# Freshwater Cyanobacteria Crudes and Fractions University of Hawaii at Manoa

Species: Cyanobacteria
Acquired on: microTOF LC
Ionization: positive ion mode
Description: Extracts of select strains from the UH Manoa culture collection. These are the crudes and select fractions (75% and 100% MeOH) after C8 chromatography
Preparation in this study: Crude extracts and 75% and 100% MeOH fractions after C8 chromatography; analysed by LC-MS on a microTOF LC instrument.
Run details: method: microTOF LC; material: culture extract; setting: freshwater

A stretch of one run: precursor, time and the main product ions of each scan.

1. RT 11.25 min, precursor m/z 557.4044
strong (>30%): 557.4044
medium (5-30%): 288.1996 291.1050 292.1112 341.9142 446.1810 514.4110 516.1474 555.4128
weak (<5%): 279.0913 281.1398 287.1788 293.1073 333.2473 363.2174 445.8579 459.5154 473.3649 480.1154 554.1035 554.3592 554.8659

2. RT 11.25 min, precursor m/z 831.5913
strong (>30%): 829.5604 831.5905
medium (5-30%): 493.2473 523.1807 528.3989 533.2501 534.2470 550.2378 551.2555 552.2570 553.2281 607.3351 608.3759 719.4612 720.4600 750.4837 827.2983 827.6737 827.8317 828.8320
weak (<5%): 477.2445 537.1831

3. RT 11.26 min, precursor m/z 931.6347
strong (>30%): 590.2123 650.2329 651.2595 929.6022 931.6416
medium (5-30%): 294.1669 305.0905 503.2270 591.2327 592.2280 593.2272 618.2206 623.2242 624.2353 652.2510 653.2862 759.4805 786.1381 871.6101 927.6516 928.6739 928.9489

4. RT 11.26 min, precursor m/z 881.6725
strong (>30%): 547.2336 607.2451 881.6796
medium (5-30%): 319.2265 350.0719 455.9694 504.3116 565.2728 570.1483 585.4449 591.2567 608.2478 613.4764 626.4567 629.4957 759.8732 770.3645 803.2815 836.4815 844.5947 855.5230 868.8311

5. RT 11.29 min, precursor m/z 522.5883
strong (>30%): 522.5861
medium (5-30%): 268.3032 270.3100 298.3473 299.3501 351.1701 520.5449
weak (<5%): 265.1280 268.1257 269.8927 275.9691 281.8135 296.8187 443.1431 461.3620 476.4628 503.3243 519.3516 519.5273 520.3995 521.0686

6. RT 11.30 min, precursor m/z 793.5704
strong (>30%): 793.5704
medium (5-30%): 198.9711 277.1671 290.1464 367.1704 418.3915 497.2934 533.3781 537.3309 603.3276 616.5403 635.1940 658.4905 675.5264 676.5242 677.5317 788.5707 790.5347 791.5532
weak (<5%): 373.1123 665.3459 730.4666

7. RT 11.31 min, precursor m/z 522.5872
strong (>30%): 522.5863
medium (5-30%): 208.1409 298.3433 519.3820 520.5740
weak (<5%): 237.1950 243.2514 258.1577 259.0701 270.3091 271.3188 293.2056 300.0012 440.8113 442.4054 479.3056 507.5233 509.3056 518.7285 519.2513 519.5564 519.8470

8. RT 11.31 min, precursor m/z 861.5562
strong (>30%): 793.5666 794.5659 861.5582
medium (5-30%): 485.2833 489.2937 508.2560 519.2327 551.2460 553.2881 583.2403 714.4636 741.4824 795.5621 817.5743 818.5285 844.2798 844.5466 856.8660 857.4008 857.6763 858.6403 859.0880

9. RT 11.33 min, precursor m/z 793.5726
strong (>30%): 793.5726
medium (5-30%): 353.2996 446.7737 497.2999 512.4177 621.4366 631.5363 665.3533 675.5292 676.5168
weak (<5%): 243.1023 266.1525 298.1051 313.2554 408.3473 499.3079 537.3243 538.3214 677.5143 789.5851 790.3259 790.5121

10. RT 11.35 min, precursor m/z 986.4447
strong (>30%): 560.1467 582.1633 583.1630 584.1508 860.4528 861.4481 862.4467 986.4403
medium (5-30%): 243.1222 562.1615 564.1367 589.2046 605.1562 643.3333 708.1567 708.3011 710.1473 793.5614 832.5407 863.4590 876.5520 984.6338

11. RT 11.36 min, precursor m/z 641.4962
strong (>30%): 641.4947
medium (5-30%): 238.0991 264.1635 274.1507 287.2112 311.2901 319.2014 517.4119 518.4092 543.4261 544.4261 545.4351
weak (<5%): 249.1427 266.1254 277.1318 291.1405 305.1795 460.2809 504.3975 515.3512 519.3966 562.0795

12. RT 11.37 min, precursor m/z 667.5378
strong (>30%): 667.5463
medium (5-30%): 235.1182 243.0824 274.1613 275.1226 276.1704 279.1872 303.2339 310.2675 341.2662 387.2815 415.2550 420.2059 446.3789 532.4510 570.4376 582.5441 597.4859 618.2783 664.4441 664.5684 665.4959

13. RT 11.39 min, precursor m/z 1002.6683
strong (>30%): 533.2457 534.2513 722.3560 723.3625 724.3770 1002.6733
medium (5-30%): 262.1677 334.2721 342.0085 431.2541 530.2175 535.2722 607.2484 622.4700 702.4678 722.1749 727.8673 765.5243 779.4500 812.5403 893.5385 954.5161

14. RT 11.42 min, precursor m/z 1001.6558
strong (>30%): 533.2498 723.3674 724.3655 1001.6578
medium (5-30%): 317.1547 462.2250 487.2146 534.2427 572.1440 606.2592 622.4471 650.3370 678.4987 689.3513 704.3900 709.1573 722.3601 725.3758 760.1544 834.5100 997.9604 999.6524

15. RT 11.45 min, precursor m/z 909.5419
strong (>30%): 581.2115 631.2461 632.2469 909.5383
medium (5-30%): 533.2557 537.2175 555.2228 556.2266 572.2419 582.2173 587.2578 599.2269 600.2314 602.2165 613.2388 615.2455 628.2414 633.2585 663.3060 737.8937 850.7565 905.5583

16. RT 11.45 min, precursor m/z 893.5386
strong (>30%): 539.2319 592.2533 609.2600 610.2635 611.2688 889.5657
medium (5-30%): 504.2355 540.2346 549.2396 550.2461 551.2477 560.2292 591.2494 593.2564 612.2675 615.2468 616.2513 887.5516 888.5671 890.5742 891.5808 893.5408

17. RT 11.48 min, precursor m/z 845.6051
strong (>30%): 845.6027
medium (5-30%): 218.1166 279.0844 299.0965 338.0941 449.1954 494.4682 564.2579 565.2366 586.4586 619.8803 673.4654 694.4823 733.4775 785.5833 786.5613 807.5329 819.4964 841.5630 842.6422 843.5636 844.0919

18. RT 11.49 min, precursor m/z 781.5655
strong (>30%): 781.5704
medium (5-30%): 195.0013 222.1171 289.1374 367.1032 370.2734 401.1144 447.2724 451.2854 454.1880 465.2313 479.3615 533.4222 626.5002 651.3941 697.5768 742.4722 750.5187 761.6786 778.6568 779.4559 779.9952

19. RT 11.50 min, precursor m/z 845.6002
strong (>30%): 845.5997
medium (5-30%): 217.0972 225.1008 231.1083 235.0889 279.0775 297.0991 329.0216 426.2383 449.2023 489.4207 503.2242 532.2598 569.2051 674.4676 781.5780 785.6047 834.9336 841.6271 842.3756 843.6204 844.0391

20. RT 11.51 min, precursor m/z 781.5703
strong (>30%): 781.5690
medium (5-30%): 200.1173 270.1336 274.1534 288.1302 290.0704 295.1846 471.2177 525.3555 627.7294 652.3544 690.5737 702.7720 717.7388 724.5176 739.4009 762.6521 766.5300 778.6729 779.4951 779.6591 780.0196

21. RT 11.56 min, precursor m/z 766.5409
strong (>30%): 650.4966 651.5131 652.4900
medium (5-30%): 236.1297 245.1342 264.1325 279.2191 318.1432 349.1780 437.2051 489.3079 511.3505 533.4664 575.4882 588.5136 600.5126 614.5196 615.5212 653.4882 664.4747 749.5236 763.5502

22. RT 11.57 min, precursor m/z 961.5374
strong (>30%): 448.4731 539.2278 540.2388 893.5383 894.5439 916.5200
medium (5-30%): 313.2953 398.8069 561.2184 562.2094 604.1265 605.2129 606.1965 615.2469 621.3413 681.1581 681.2745 703.2453 899.5562 915.5280 949.6185 959.6863

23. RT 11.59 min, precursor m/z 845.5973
strong (>30%): 845.6014
medium (5-30%): 158.0966 274.1508 279.0913 280.1360 297.0917 341.3251 477.2563 503.2385 565.2274 566.2281 569.2507 619.5378 733.4594 763.5502 785.6273 827.5637 841.9292 842.0587 842.1908 842.6384 843.6609

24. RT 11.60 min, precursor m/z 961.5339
strong (>30%): 539.2283 540.2411 561.2106 562.2100 893.5369 894.5506 915.5383
medium (5-30%): 282.2739 527.1835 576.1766 585.2089 615.2581 617.2485 619.2615 677.1545 727.3515 889.8510 895.5590 916.5369 933.5499 947.6355 958.3998

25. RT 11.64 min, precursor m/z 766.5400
strong (>30%): 650.4941 651.5002 652.4960
medium (5-30%): 172.0664 194.9924 247.1344 265.1280 318.1496 535.7953 596.5047 614.5225 615.5033 653.4958 654.4890 764.6200 766.5362
weak (<5%): 378.3018 598.7175 599.4876 601.5753 623.4406 708.5125

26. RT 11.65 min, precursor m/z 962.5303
strong (>30%): 539.2238 540.2303 893.5340 894.5394
medium (5-30%): 233.1187 262.1161 277.1141 330.1475 561.2134 583.2213 595.2443 615.2474 616.2512 637.2039 637.4775 679.1797 823.5343 895.5576 902.3498 958.7422 959.1302 960.2756

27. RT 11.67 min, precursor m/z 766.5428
strong (>30%): 650.4973 651.5015 652.4949
medium (5-30%): 265.1384 482.3809 500.3832 589.5037 596.4991 614.5081 615.5250 653.4995 654.5142 764.6370
weak (<5%): 232.0979 316.1371 326.1290 400.7698 598.3120 677.5029 689.9708 722.5800 764.4664

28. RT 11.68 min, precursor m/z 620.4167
strong (>30%): 620.4135
medium (5-30%): 198.2101 238.9754 247.9467 261.0439 274.9218 297.1431 312.1455 313.2728 333.9459 349.9646 393.9715 477.9754 511.2208 527.3445 540.0108 541.0018 558.0027 602.4199 616.5361 617.4287 617.5432

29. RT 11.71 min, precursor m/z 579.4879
strong (>30%): 579.4885
medium (5-30%): 271.8756 298.3363 311.2789 370.2857 476.4072 490.3519 493.4623 516.3937 531.3484 575.4576 576.3735
weak (<5%): 493.2216 577.5085

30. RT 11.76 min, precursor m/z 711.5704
strong (>30%): 294.1800 708.3937 711.5742
medium (5-30%): 196.0744 199.1176 210.0806 211.0943 277.1247 283.2386 325.1742 361.1793 382.3047 401.2932 474.4028 553.4933 583.4061 595.4800 625.6071 653.5325 656.5291 707.4628 708.5947

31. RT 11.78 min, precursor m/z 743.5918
strong (>30%): 269.1602 278.1816 294.1953 329.2331 343.1884 378.1283 387.2815 447.3068 448.3111 456.3643 499.3707 549.5011 595.8510 622.4700 624.4437 633.4429 634.4295 700.4756 739.6263 740.2089 740.6123 741.5563

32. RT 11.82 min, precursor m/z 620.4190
strong (>30%): 620.4211
medium (5-30%): 203.9865 205.0896 245.9433 270.9935 313.3292 319.2470 351.9530 398.9852 412.0009 413.2440 413.9830 435.2612 464.2968 489.9850 535.0283 537.0059 541.0166 555.4194 557.9975 617.4545 618.4713

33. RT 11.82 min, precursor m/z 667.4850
strong (>30%): 667.4764
medium (5-30%): 172.0079 283.2519 298.1931 299.1185 301.1313 311.2870 319.1445 362.3554 396.2142 411.2403 412.2383 424.3453 446.3751 460.3357 663.4564 664.4283 664.9185
weak (<5%): 292.1913 372.3247 474.3086 662.6028

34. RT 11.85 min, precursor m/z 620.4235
strong (>30%): 620.4244
medium (5-30%): 200.0001 247.9467 289.9401 333.9342 353.2517 361.3368 373.9625 393.9583 411.0957 427.1338 460.3767 478.9708 486.4074 496.0003 499.3849 530.8489 539.9982 551.2658 559.0308 562.2307 599.5757

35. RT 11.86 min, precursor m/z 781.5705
strong (>30%): 781.5679
medium (5-30%): 498.3007 525.3322 526.3389 778.6473
weak (<5%): 162.9668 195.0013 334.2139 380.1142 380.3504 497.2892 502.3095 512.2447 537.5083 613.4741 636.7052 652.3381 711.8080 727.5235 742.5070 779.4435 779.5859

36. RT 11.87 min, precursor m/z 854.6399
strong (>30%): 852.7930 854.6367
medium (5-30%): 263.1906 307.1762 417.4272 428.4259 481.7651 527.4324 574.4489 598.3276 676.9389 729.4849 741.3861 742.5306 782.5651 783.5626 784.5176 801.4218 839.3232 850.9426 851.6152 852.5774

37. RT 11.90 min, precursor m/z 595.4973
strong (>30%): 317.2013 595.4984
medium (5-30%): 220.0414 245.1142 290.0161 297.1593 317.6544 318.2075 319.2015 322.9136 336.3148 363.2174 374.2214 489.3079 501.3384 525.0488 525.2679 575.5035 589.7669 592.6188 593.3656 593.5192

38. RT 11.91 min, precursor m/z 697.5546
strong (>30%): 694.6504 697.5563
medium (5-30%): 145.0710 177.0862 233.1285 267.1559 278.1869 281.1398 350.3583 404.4151 424.2272 443.4008 447.3938 474.4058 481.2335 530.8049 543.4354 580.4229 591.4555 600.4345 611.2608 666.8596

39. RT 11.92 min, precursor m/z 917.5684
strong (>30%): 621.2591 622.2665 639.2701 640.2752 899.5681 917.5701
medium (5-30%): 534.2361 551.2495 561.2408 579.2556 580.2620 589.2373 590.2410 606.2442 623.2639 624.2539 637.2667 638.2716 900.5574 901.5568 915.5879 915.8600

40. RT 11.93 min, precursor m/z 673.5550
strong (>30%): 670.5892 673.5607
medium (5-30%): 147.1283 187.0807 212.1143 261.1366 280.2000 296.2699 305.2345 366.3342 392.3426 393.3518 446.3626 523.5453 537.4196 556.5167 570.5499 606.4319 625.5114 656.5781 671.5839 671.8898

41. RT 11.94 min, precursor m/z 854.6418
strong (>30%): 852.8978 854.6407
medium (5-30%): 192.7999 212.1514 274.1086 291.1353 326.1290 341.1485 388.2481 459.4061 500.2518 525.3409 587.4553 630.2234 678.1501 742.5149 743.4800 753.0706 782.5676 783.5844 809.1823 852.2447

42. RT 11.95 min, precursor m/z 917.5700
strong (>30%): 621.2601 622.2642 638.2697 639.2718 899.5566 917.5714
medium (5-30%): 531.2162 533.2363 551.2477 563.2136 578.2288 579.2477 580.2535 589.2410 590.2344 607.2435 623.2653 640.2729 641.2784 900.5602 901.5399 915.5748

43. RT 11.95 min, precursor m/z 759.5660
strong (>30%): 759.5663
medium (5-30%): 518.3198 535.3147 647.4374 648.4404 757.5114
weak (<5%): 161.0762 210.0859 222.0887 244.1471 342.2090 377.6698 423.1900 500.3826 543.4807 620.4201 648.2092 656.6598 684.8065 693.2230 703.6511 756.5558

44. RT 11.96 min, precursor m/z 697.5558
strong (>30%): 278.1868 697.5614
medium (5-30%): 181.9460 198.1204 232.0882 274.1508 279.1940 305.1685 343.1766 391.3820 446.3626 460.3767 494.3123 543.4257 561.4386 562.4366 585.4557 605.8042 641.7175 681.5741 694.4204 695.5788

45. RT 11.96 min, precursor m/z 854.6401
strong (>30%): 854.6331
medium (5-30%): 95.9334 189.1265 285.1946 408.0640 479.3196 542.3553 580.2386 607.2171 620.4038 630.4078 632.4131 645.9391 745.5325 768.4373 800.5151 802.2702 850.5759 851.7957 852.2148 852.5511 852.8922

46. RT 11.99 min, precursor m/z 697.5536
strong (>30%): 278.1874 561.4374 695.5751 697.5576
medium (5-30%): 208.1133 235.1378 249.1427 279.1979 282.0598 319.0421 337.3444 421.3698 424.1878 446.3949 447.3938 451.9628 487.3921 491.4253 500.4539 543.4310 562.4379 564.0762

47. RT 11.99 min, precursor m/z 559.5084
strong (>30%): 559.5045
medium (5-30%): 244.1770 246.0932 248.2480 269.1183 277.1459 279.0594 331.1328 340.1484 431.2674 442.4323 486.2528 515.3079 517.3358 541.7879 544.4025 547.0234 555.6599 556.5768 557.2139 557.4406
weak (<5%): 556.3701

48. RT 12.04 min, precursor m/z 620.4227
strong (>30%): 620.4191
medium (5-30%): 477.9688 540.0025
weak (<5%): 217.1010 248.9077 269.9242 279.2618 290.9237 331.9395 334.2442 352.2368 353.9470 373.9612 393.9561 413.9965 433.9722 435.9930 476.9847 557.9999 600.6220 602.4541 617.4163

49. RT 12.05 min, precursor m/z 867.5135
strong (>30%): 583.2456 865.5050 867.5137
medium (5-30%): 270.9809 329.0171 329.2299 513.9196 584.2418 593.2654 609.2632 611.2720 612.2889 613.2714 620.4228 645.5436 824.5225 864.4932 865.2882
weak (<5%): 230.9921 327.2351 533.2695 865.0587

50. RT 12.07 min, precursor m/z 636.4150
strong (>30%): 636.4170
medium (5-30%): 388.8387 396.2043 457.3589 493.6606 634.4125
weak (<5%): 184.1020 226.9408 299.2950 310.3012 327.3159 362.9138 368.8274 394.1866 406.2054 422.7841 527.3592 553.2582 598.4205 615.4128 620.4042 632.4338

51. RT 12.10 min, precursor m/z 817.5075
strong (>30%): 591.4869 592.4933 817.5016
medium (5-30%): 230.9921 232.0785 278.2294 283.0027 313.2728 353.2532 354.2651 487.2232 494.9361 534.2258 561.2487 579.2765 652.4359 661.7335 665.7736 693.3724 792.8908 813.5521 815.4836

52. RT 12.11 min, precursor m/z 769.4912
strong (>30%): 575.4902 577.4989 597.4725 769.4823
medium (5-30%): 194.9961 222.9921 226.9408 348.1714 390.8903 430.9100 451.0688 489.2463 508.3279 509.4807 573.4905 576.5018 598.4582 598.7332 616.4781 636.4055 766.5779 767.4879

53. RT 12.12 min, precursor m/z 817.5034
strong (>30%): 591.4919 592.4872 817.4979
medium (5-30%): 184.0699 218.9270 299.1296 330.9936 353.2691 363.1810 487.1951 495.8300 507.1501 535.3121 537.9222 549.3069 550.4878 574.4030 579.2633 581.7137 746.3508 814.6335 815.5978

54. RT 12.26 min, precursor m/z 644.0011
strong (>30%): 644.0067
medium (5-30%): 436.6855 437.4851 485.2413 491.8069 494.2556 511.4659 511.7254 512.7498 518.1045 518.4383 524.8005 527.8423 532.6718 534.1145 538.0997 540.6757 548.0079 559.0872 565.4094 575.9471 639.1686

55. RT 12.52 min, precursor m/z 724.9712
strong (>30%): 582.0105 701.9511 703.9470
medium (5-30%): 443.9353 445.4005 517.9930 561.0071 561.9956 574.2197 578.7195 581.3755 583.0082 601.9308 607.7072 637.9514 663.9348 681.9645 683.9419 702.9553 711.9456 713.9610 724.9739

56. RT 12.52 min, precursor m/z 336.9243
strong (>30%): 258.9035 276.9030 294.9122 312.9249
medium (5-30%): 239.9224 240.9899 254.8929 259.8976 260.9002 274.8940 277.9108 278.9032 282.9491 284.9040 286.8937 295.9148 296.9106 299.9157 300.9552 313.9209 317.0072 317.9301

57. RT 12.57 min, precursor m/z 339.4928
strong (>30%): 222.9752 258.8975 259.8988 276.8992 278.9033 292.9776 294.9124 295.9147 296.9080 298.9066 300.9514 312.9234 313.9210
medium (5-30%): 245.8733 256.8934 256.9556 262.8701 290.9704 297.9332 314.9195 315.9525 318.9388

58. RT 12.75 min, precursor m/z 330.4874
strong (>30%): 237.8720 263.9002 264.9036 281.9094
medium (5-30%): 206.8829 211.8730 223.8878 227.8815 238.8769 244.8548 245.8767 246.8836 247.9267 253.8536 258.8445 262.8804 269.8920 282.8955 283.9365 290.8744 298.8871 309.8971

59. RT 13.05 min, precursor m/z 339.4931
strong (>30%): 201.0383 222.9691 230.8565 230.9389 240.9847 256.9608 260.8843 276.9019 278.8977 281.8778 294.9157 295.9129 312.9249 313.9203 314.9351
medium (5-30%): 209.1024 248.8711 258.9311 274.9504 277.8893 286.8873 288.9144

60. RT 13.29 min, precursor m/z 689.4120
strong (>30%): 499.8759 601.8882 620.4197 689.4213
medium (5-30%): 184.0644 184.2058 281.1319 316.8483 319.1787 319.8738 340.8189 370.8748 376.0982 387.6831 424.8183 468.8269 486.7872 536.9617 578.8575 591.4091 595.8511 666.9091

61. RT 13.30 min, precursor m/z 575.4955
strong (>30%): 334.2348 352.2454 353.2492
medium (5-30%): 252.2649 286.0349 290.8744 313.2728 335.2304 336.2214 345.1635 376.8651 385.1894 398.8834 403.6976 419.8325 423.2169 445.6696 479.3476 487.1811 490.7897 492.0332 545.4293

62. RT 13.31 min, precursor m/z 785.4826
strong (>30%): 613.4723 614.4753 785.4888
medium (5-30%): 151.0277 184.0649 223.9260 337.1922 375.2457 378.2275 455.2348 575.5036 576.5208 591.4900 601.5005 615.4938 670.4036 704.6492 730.5529 767.4745 769.6572 770.4938 782.9106

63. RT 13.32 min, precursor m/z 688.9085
strong (>30%): 688.9027
medium (5-30%): 184.0666 185.0720 291.1028 337.1571 338.0590 397.3190 409.2496 438.3122 471.3285 557.1034 567.8220 582.3289 588.3282 594.3427 606.3378 610.3629 614.8437 636.3676 653.4199 658.4089 685.3489
